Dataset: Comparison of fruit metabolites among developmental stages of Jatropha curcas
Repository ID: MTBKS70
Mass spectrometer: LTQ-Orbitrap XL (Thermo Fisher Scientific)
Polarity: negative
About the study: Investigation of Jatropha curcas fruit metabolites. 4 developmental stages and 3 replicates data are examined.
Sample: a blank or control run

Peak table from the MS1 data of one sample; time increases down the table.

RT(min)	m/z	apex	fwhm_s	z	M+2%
56.55	1017.358	2.8e4	15	-	-
56.58	577.214	4.7e4	22	-	-
56.58	1363.932	4.4e4	40	-	-
56.61	577.274	5.0e4	29	-	-
56.61	685.479	4.9e4	16	-	-
56.61	954.857	4.0e4	22	-	-
56.61	905.557	3.9e4	27	-	-
56.61	1082.709	3.6e4	33	-	-
56.61	1013.576	3.5e4	22	-	-
56.61	837.616	3.3e4	25	-	-
56.64	1254.745	3.9e4	25	-	-
56.64	755.556	3.7e4	11	-	-
56.67	830.546	5.5e4	107	-	-
56.67	577.429	4.9e4	49	-	-
56.67	1053.289	4.2e4	16	-	-
56.67	1070.547	3.7e4	13	-	-
56.67	573.322	3.7e4	31	-	-
56.73	718.588	3.8e4	18	-	-
56.73	1196.439	3.3e4	15	-	-
56.73	366.112	2.9e4	15	-	-
56.73	1451.795	2.6e4	13	-	-
56.79	1272.696	4.1e4	9	1	-
56.79	321.173	3.7e4	11	-	-
56.82	1351.127	5.1e4	11	-	-
56.82	715.220	5.0e4	36	-	-
56.82	124.980	4.6e4	40	-	-
56.82	577.384	4.3e4	9	-	-
56.82	775.537	3.8e4	27	-	-
56.82	854.584	3.4e4	18	-	-
56.85	995.524	3.4e4	13	-	-
